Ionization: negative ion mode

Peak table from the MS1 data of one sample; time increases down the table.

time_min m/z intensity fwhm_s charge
16.12 101.931 4.5e1 26 -
16.12 655.494 3.7e1 6 -
16.12 487.625 1.0e1 6 -
16.13 219.839 1.8e1 7 -
16.13 423.246 6.5e0 3 -
16.14 236.820 1.8e1 6 -
16.14 698.474 8.8e0 5 -
16.16 118.927 1.7e1 8 -
16.16 1001.246 8.1e0 6 -
16.17 195.810 3.3e1 18 -
16.17 325.183 2.9e1 4 -
16.17 617.370 5.9e0 4 -
16.18 234.817 3.9e1 4 -
16.18 222.837 1.2e1 5 -
16.19 201.854 3.0e1 7 -
16.19 705.473 1.6e1 7 -
16.19 150.884 7.1e0 3 -
16.20 241.789 9.0e0 5 -
16.21 164.838 1.6e1 10 -
16.21 339.198 1.5e1 4 -
16.21 132.920 8.4e0 9 -
16.22 499.352 1.2e1 6 -
16.22 118.930 1.0e1 4 -
16.22 713.460 1.0e1 4 -
16.23 234.822 3.7e1 3 -
16.23 686.488 1.8e1 5 -
16.23 222.844 1.2e1 3 -
16.23 306.748 1.1e1 5 -
16.23 172.865 8.8e0 4 -
16.24 113.923 3.6e1 4 -
16.24 199.800 1.7e1 6 -
16.24 505.199 1.1e1 3 -
16.24 182.989 9.4e0 4 -
16.24 509.330 2.3e1 4 -
16.24 125.870 7.6e0 5 -
16.24 425.095 7.1e0 5 -
16.25 451.332 2.8e1 5 1
16.25 409.273 1.6e1 5 -
16.25 310.742 8.3e0 5 -
16.26 406.267 4.5e1 11 -
16.26 627.424 1.6e1 9 -
16.26 102.932 1.4e1 7 -
16.26 459.325 1.4e1 9 -
16.27 120.901 7.1e0 7 -
16.28 162.839 2.8e1 4 -
16.28 220.836 1.0e1 5 -
16.28 249.146 6.1e0 3 -
16.30 297.727 1.4e1 10 -
16.30 695.567 8.1e0 5 -
16.30 831.628 6.1e0 5 -
16.31 160.840 3.4e1 20 -
16.31 742.428 2.6e1 3 -
16.31 202.857 2.1e1 3 -
16.31 114.936 2.1e1 8 -
16.33 197.805 4.3e1 5 -
16.33 306.755 1.1e1 4 -
16.33 123.901 9.1e0 6 -
16.34 467.322 2.6e1 4 -
16.34 902.669 1.7e1 7 -
16.34 142.943 6.0e0 4 -
16.35 714.174 2.0e1 3 -
16.35 925.224 3.4e1 3 -
16.35 144.923 2.9e1 7 -
16.35 655.421 2.4e1 6 -
16.36 325.186 3.5e1 6 -
16.38 135.894 1.7e1 2 -
16.38 686.488 1.6e1 4 -
16.38 888.696 6.4e0 5 -
16.39 218.828 2.5e1 4 -
16.40 272.802 8.9e0 7 -
16.40 493.286 5.1e0 3 -
16.41 926.232 2.4e1 2 -
16.41 407.271 1.8e1 8 -
16.42 184.861 2.8e1 10 -
16.42 125.928 1.9e1 7 -
16.42 452.321 1.1e1 4 -
16.42 189.851 6.1e0 4 -
16.44 293.176 4.7e1 15 -
16.44 325.182 3.6e1 6 -
16.45 467.315 2.9e1 7 -
16.45 441.254 7.2e0 3 -
16.46 267.793 4.1e0 3 -
16.46 195.812 4.5e1 11 -
16.46 757.412 4.2e1 3 -
16.46 263.164 3.7e1 7 -
16.46 667.490 1.4e1 4 -
16.46 236.812 1.3e1 5 -
16.46 887.673 1.1e1 11 -
16.46 103.921 6.1e0 4 -
16.47 118.928 1.1e1 5 -
16.48 686.475 8.1e0 5 -
16.49 234.817 3.9e1 5 -
16.49 409.270 1.1e1 5 -
16.50 613.447 4.2e1 5 -
16.50 465.320 2.8e1 8 -
16.50 184.862 2.7e1 3 -
16.50 1001.246 1.7e1 5 -
16.50 395.252 1.4e1 4 -
16.51 160.842 3.5e1 13 -
16.51 199.804 2.4e1 5 -
16.51 712.498 1.7e1 4 -
16.51 597.383 6.1e0 4 -
16.52 132.861 1.1e1 4 -
16.52 160.912 6.2e0 3 -
16.52 805.616 2.2e1 6 -
16.52 102.929 1.1e1 6 -
16.53 195.808 4.6e1 5 -
16.53 711.496 3.0e1 4 -
16.53 120.994 2.6e1 8 -
16.53 445.288 1.6e1 4 -
16.53 699.484 1.1e1 4 -
16.53 220.825 1.0e1 10 -
16.53 581.491 5.1e0 4 -
16.54 406.266 4.1e1 4 -
16.54 221.839 1.0e1 4 -
16.55 162.839 3.3e1 12 -
16.55 120.998 2.8e1 4 -
16.55 691.540 2.0e1 5 -
16.55 407.264 1.8e1 8 -
16.55 123.901 1.0e1 17 -
16.56 573.434 4.9e1 3 -
16.56 714.484 3.0e1 6 -
16.56 481.321 2.9e1 6 -
16.56 637.140 1.7e1 5 -
16.56 723.542 1.3e1 8 -
16.56 118.900 1.2e1 5 -
16.56 791.186 5.5e0 4 -
16.57 669.453 3.3e1 6 -
16.57 144.922 3.2e1 15 -
16.57 779.424 1.6e1 6 -
16.57 425.093 8.0e0 7 -
16.57 611.384 7.1e0 3 -
16.58 585.383 1.3e1 4 -
16.58 692.524 1.0e1 5 -
16.58 789.192 9.1e0 4 -
16.58 118.933 8.5e0 4 -
16.58 904.631 5.1e0 5 -
16.59 195.809 2.9e1 3 -
16.59 681.521 2.0e1 9 -
16.59 125.927 1.4e1 3 -
16.60 713.174 2.9e1 16 -
16.60 114.931 1.3e1 2 -
16.60 727.494 1.2e1 7 -
16.61 683.498 4.5e1 16 -
16.61 198.862 1.2e1 4 -
16.62 901.646 2.6e1 5 -
16.62 697.492 1.8e1 5 -
16.63 425.104 9.1e0 8 -
16.64 118.900 1.5e1 9 -
16.64 265.150 9.1e0 5 -
16.65 162.837 2.1e1 2 -
16.65 691.526 1.9e1 3 -
16.65 915.667 1.2e1 5 -
16.65 102.928 9.6e0 7 -
16.65 373.272 6.1e0 4 -
16.66 901.670 4.2e1 10 -
16.66 216.847 1.4e1 7 -
16.66 645.519 1.2e1 4 -
16.66 927.248 9.1e0 3 -
16.66 654.489 5.1e0 5 -
16.67 182.985 1.5e1 6 -
16.67 349.225 9.0e0 5 -
16.68 325.183 3.2e1 12 -
16.68 339.194 2.1e1 6 -
16.68 202.858 1.4e1 4 -
16.68 101.930 4.3e1 14 -
16.68 481.320 2.8e1 4 -
16.68 236.818 1.6e1 5 -
16.69 681.500 3.2e1 4 -
16.69 795.445 1.1e1 5 -
16.69 749.437 9.1e0 3 -
16.70 277.139 1.8e1 4 -
16.70 311.168 7.1e0 6 -
16.70 638.124 6.1e0 5 -
16.71 789.212 1.7e1 5 -
16.71 182.990 1.6e1 3 -
16.72 486.277 1.4e1 4 -
16.72 574.446 8.1e0 3 -
16.73 114.927 9.1e0 3 -
16.74 683.489 3.6e1 4 -
16.74 513.370 1.3e1 4 -
16.74 424.328 1.6e1 4 -
16.74 125.927 1.4e1 10 -
16.75 218.820 3.1e1 6 -
16.75 1120.825 9.1e0 5 -
16.76 325.180 3.0e1 4 -
16.76 523.330 1.6e1 4 -
16.76 919.657 1.5e1 5 -
16.76 197.852 1.1e1 10 -
16.76 395.246 1.0e1 3 -
16.76 299.259 8.9e0 4 -
16.77 714.177 1.9e1 6 -
16.77 698.514 1.2e1 5 -
16.78 627.439 1.1e1 6 -
16.79 249.137 6.1e0 6 -
16.80 118.901 1.9e1 6 -
16.80 239.061 7.1e0 5 -
16.81 117.927 4.4e1 8 -
16.81 925.227 3.5e1 8 -
16.82 184.862 2.2e1 11 -
